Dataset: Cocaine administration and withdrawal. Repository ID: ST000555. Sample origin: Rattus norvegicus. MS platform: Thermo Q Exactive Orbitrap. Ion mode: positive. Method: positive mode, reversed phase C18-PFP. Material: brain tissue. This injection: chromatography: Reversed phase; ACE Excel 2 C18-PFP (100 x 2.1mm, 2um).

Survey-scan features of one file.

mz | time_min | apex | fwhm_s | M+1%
194.9 | 1.52 | 1.1e5 | 2 | -
404.9 | 1.52 | 6.5e4 | 2 | -
297.1 | 1.52 | 6.2e4 | 2 | -
565.1 | 1.52 | 4.3e4 | 2 | 34
564.2 | 1.52 | 4.3e4 | 2 | -
399.2 | 1.53 | 8.6e4 | 5 | -
248.8 | 1.53 | 3.9e4 | 3 | -
192.0 | 1.54 | 7.4e4 | 2 | -
387.9 | 1.54 | 3.7e4 | 2 | -
300.0 | 1.54 | 3.2e4 | 2 | -
379.9 | 1.55 | 1.2e5 | 2 | 16
257.2 | 1.55 | 7.0e4 | 2 | -
255.5 | 1.55 | 5.7e4 | 2 | -
397.2 | 1.55 | 4.8e4 | 2 | 39
510.1 | 1.55 | 4.4e4 | 2 | 40
382.8 | 1.55 | 3.9e4 | 2 | -
275.9 | 1.55 | 1.1e5 | 3 | -
262.2 | 1.55 | 6.0e4 | 3 | -
553.5 | 1.55 | 5.6e4 | 2 | -
415.4 | 1.55 | 4.8e4 | 2 | -
438.0 | 1.55 | 4.4e4 | 3 | 26
541.5 | 1.55 | 3.9e4 | 1 | 33
272.2 | 1.55 | 3.7e4 | 2 | -
379.4 | 1.56 | 7.7e4 | 3 | -
405.4 | 1.56 | 5.4e4 | 2 | -
568.5 | 1.56 | 4.8e4 | 1 | 16
140.2 | 1.57 | 7.7e4 | 2 | -
302.9 | 1.57 | 4.8e4 | 3 | -
281.2 | 1.57 | 4.5e4 | 2 | -
540.2 | 1.57 | 3.7e4 | 3 | -
467.3 | 1.57 | 3.6e4 | 2 | -
468.0 | 1.57 | 3.3e4 | 4 | -
253.0 | 1.58 | 8.2e4 | 2 | -
318.1 | 1.58 | 4.5e4 | 2 | -
340.2 | 1.58 | 6.5e4 | 2 | 20
271.1 | 1.58 | 5.1e4 | 2 | -
572.5 | 1.58 | 3.0e4 | 2 | -
455.9 | 1.60 | 1.3e5 | 2 | -
194.2 | 1.60 | 1.3e5 | 2 | -
127.2 | 1.60 | 6.6e4 | 6 | -
237.2 | 1.60 | 6.1e4 | 2 | -
95.6 | 1.60 | 5.6e4 | 5 | -
182.1 | 1.60 | 4.3e4 | 18 | -
417.2 | 1.60 | 3.1e4 | 3 | -
243.3 | 1.60 | 9.9e4 | 2 | 21
239.2 | 1.60 | 9.1e4 | 2 | 26
485.4 | 1.60 | 6.5e4 | 2 | 37
189.2 | 1.60 | 3.8e4 | 2 | -
398.4 | 1.61 | 4.0e4 | 2 | -
488.8 | 1.62 | 6.4e4 | 2 | 30
378.2 | 1.62 | 5.1e4 | 2 | -
226.2 | 1.62 | 4.7e4 | 2 | -
125.1 | 1.62 | 3.4e4 | 21 | -
162.1 | 1.62 | 6.8e4 | 11 | -
216.3 | 1.63 | 4.6e4 | 2 | -
405.0 | 1.63 | 3.1e4 | 2 | -
393.1 | 1.64 | 7.6e4 | 2 | 23
346.2 | 1.64 | 7.4e4 | 2 | -
221.2 | 1.64 | 4.5e4 | 3 | -
347.2 | 1.64 | 3.2e4 | 2 | -
654.8 | 1.64 | 3.1e4 | 1 | -
259.2 | 1.64 | 4.7e4 | 5 | -
389.1 | 1.64 | 4.3e4 | 2 | 27
253.2 | 1.65 | 7.3e4 | 2 | 22
455.2 | 1.65 | 3.8e4 | 2 | -
427.3 | 1.65 | 3.1e4 | 2 | -
210.2 | 1.66 | 8.9e4 | 3 | -
234.1 | 1.66 | 6.6e4 | 2 | -
311.2 | 1.66 | 5.3e4 | 7 | -
220.1 | 1.66 | 3.4e4 | 3 | -
257.1 | 1.66 | 3.4e4 | 4 | -
522.3 | 1.66 | 3.1e4 | 2 | 33
144.3 | 1.67 | 3.9e4 | 5 | -
215.1 | 1.67 | 3.2e4 | 6 | -
319.3 | 1.68 | 8.0e4 | 7 | -
479.5 | 1.68 | 4.7e4 | 2 | 26
302.2 | 1.68 | 3.6e4 | 2 | -
298.1 | 1.68 | 3.4e4 | 2 | -
360.1 | 1.69 | 3.5e4 | 4 | -
411.9 | 1.70 | 1.1e5 | 2 | -
315.2 | 1.70 | 7.5e4 | 2 | -
481.8 | 1.70 | 4.5e4 | 2 | -
226.1 | 1.70 | 4.1e4 | 2 | -
392.9 | 1.70 | 3.4e4 | 2 | -
179.2 | 1.70 | 9.1e4 | 2 | -
253.2 | 1.70 | 4.0e4 | 2 | -
348.2 | 1.71 | 1.1e5 | 6 | -
405.2 | 1.71 | 5.0e4 | 2 | 38
563.7 | 1.71 | 3.6e4 | 4 | -
460.1 | 1.71 | 3.0e4 | 3 | -
423.3 | 1.72 | 1.4e5 | 3 | 6
404.2 | 1.72 | 3.7e4 | 2 | -
498.5 | 1.72 | 3.1e4 | 2 | -
217.1 | 1.72 | 7.4e4 | 2 | -
413.2 | 1.73 | 8.3e4 | 3 | -
366.1 | 1.73 | 8.0e4 | 2 | 26
100.2 | 1.73 | 7.0e4 | 3 | -
150.2 | 1.73 | 5.2e4 | 3 | -
414.1 | 1.73 | 4.5e4 | 3 | -
133.2 | 1.74 | 8.6e4 | 2 | -
96.0 | 1.74 | 8.4e4 | 4 | -
241.3 | 1.74 | 3.7e4 | 2 | -
574.0 | 1.74 | 3.3e4 | 2 | -
298.1 | 1.74 | 1.4e5 | 2 | 17
243.3 | 1.74 | 1.4e5 | 2 | -
352.9 | 1.74 | 1.0e5 | 2 | 21
505.6 | 1.74 | 8.2e4 | 1 | 33
485.4 | 1.74 | 6.3e4 | 2 | -
244.0 | 1.74 | 5.8e4 | 2 | -
578.8 | 1.74 | 3.1e4 | 2 | 33
192.2 | 1.75 | 6.3e4 | 2 | -
359.2 | 1.75 | 3.2e4 | 2 | -
456.9 | 1.76 | 1.1e5 | 2 | 18
269.2 | 1.76 | 4.3e4 | 3 | -
411.3 | 1.76 | 3.8e4 | 5 | -
266.0 | 1.76 | 4.1e4 | 2 | -
301.0 | 1.77 | 1.3e5 | 2 | -
283.0 | 1.77 | 7.8e4 | 1 | 29
223.2 | 1.77 | 4.7e4 | 4 | -
247.2 | 1.78 | 3.1e4 | 2 | -
216.2 | 1.79 | 5.7e4 | 2 | -
305.5 | 1.79 | 4.0e4 | 3 | -
226.2 | 1.79 | 3.2e4 | 2 | -
201.1 | 1.79 | 7.4e4 | 3 | -
184.2 | 1.79 | 4.5e4 | 5 | -
220.1 | 1.80 | 5.7e4 | 2 | -
651.0 | 1.80 | 3.5e4 | 3 | 31
228.1 | 1.80 | 3.4e4 | 3 | -
243.0 | 1.80 | 3.3e4 | 2 | -
186.1 | 1.82 | 1.1e5 | 41 | -
290.1 | 1.82 | 1.1e5 | 2 | -
458.0 | 1.82 | 9.2e4 | 3 | -
610.2 | 1.82 | 4.9e4 | 3 | -
222.2 | 1.82 | 3.7e4 | 6 | -
248.1 | 1.82 | 3.3e4 | 3 | -
237.1 | 1.82 | 3.3e4 | 2 | -
105.2 | 1.82 | 3.0e4 | 9 | -
257.0 | 1.84 | 1.1e5 | 2 | -
185.2 | 1.84 | 6.6e4 | 6 | -
204.1 | 1.84 | 4.4e4 | 7 | -
354.1 | 1.84 | 4.1e4 | 2 | -
214.1 | 1.84 | 3.3e4 | 2 | -
385.2 | 1.84 | 3.2e4 | 4 | -
251.2 | 1.84 | 1.1e5 | 2 | 20
148.2 | 1.84 | 4.5e4 | 50 | -
161.2 | 1.84 | 3.7e4 | 17 | -
218.1 | 1.86 | 5.0e4 | 2 | -
324.1 | 1.86 | 4.0e4 | 2 | -
532.7 | 1.86 | 7.1e4 | 2 | -
317.4 | 1.86 | 4.1e4 | 3 | -
452.1 | 1.86 | 3.8e4 | 2 | -
128.2 | 1.87 | 1.2e5 | 2 | -
318.0 | 1.87 | 8.4e4 | 2 | -
234.0 | 1.87 | 6.4e4 | 3 | -
172.3 | 1.88 | 1.3e5 | 2 | -
144.2 | 1.88 | 6.4e4 | 2 | -
345.3 | 1.88 | 4.4e4 | 3 | -
419.9 | 1.88 | 3.5e4 | 2 | -
259.1 | 1.88 | 4.0e4 | 3 | -
650.9 | 1.88 | 3.7e4 | 2 | -
330.2 | 1.89 | 7.5e4 | 5 | -
509.8 | 1.89 | 4.9e4 | 2 | 22
411.9 | 1.89 | 4.1e4 | 2 | -
263.9 | 1.89 | 3.9e4 | 2 | -
485.4 | 1.89 | 3.7e4 | 3 | 45
521.2 | 1.89 | 3.1e4 | 2 | -
302.3 | 1.89 | 3.0e4 | 2 | -
310.1 | 1.90 | 1.1e5 | 2 | -
382.1 | 1.90 | 4.7e4 | 2 | -
309.2 | 1.90 | 3.3e4 | 4 | -
333.9 | 1.90 | 3.2e4 | 3 | -
225.1 | 1.90 | 1.1e5 | 2 | -
311.2 | 1.90 | 1.1e5 | 2 | 17
96.1 | 1.91 | 1.0e5 | 5 | -
246.2 | 1.91 | 8.4e4 | 2 | -
362.2 | 1.91 | 6.4e4 | 2 | -
370.0 | 1.91 | 5.2e4 | 3 | -
352.1 | 1.92 | 7.6e4 | 4 | -
681.9 | 1.92 | 7.5e4 | 4 | 25
384.1 | 1.92 | 4.4e4 | 4 | -
354.1 | 1.92 | 3.6e4 | 3 | -
496.1 | 1.92 | 3.1e4 | 2 | -
628.7 | 1.92 | 6.9e4 | 2 | 61
221.2 | 1.92 | 5.8e4 | 4 | -
260.1 | 1.92 | 3.3e4 | 3 | -
203.1 | 1.93 | 8.9e4 | 2 | -
404.1 | 1.94 | 9.4e4 | 3 | 35
418.1 | 1.94 | 1.2e5 | 2 | 28
429.3 | 1.94 | 7.8e4 | 3 | -
478.8 | 1.94 | 5.4e4 | 2 | -
455.5 | 1.94 | 5.3e4 | 3 | 31
436.4 | 1.94 | 4.1e4 | 2 | 42
653.5 | 1.94 | 3.1e4 | 2 | 50
384.9 | 1.95 | 9.3e4 | 2 | -
856.2 | 1.95 | 3.8e4 | 2 | 42
364.6 | 1.95 | 3.1e4 | 2 | -
257.1 | 1.96 | 1.4e5 | 2 | -
551.0 | 1.96 | 9.1e4 | 2 | 29
210.2 | 1.96 | 1.4e5 | 2 | 25
226.9 | 1.96 | 9.0e4 | 2 | -
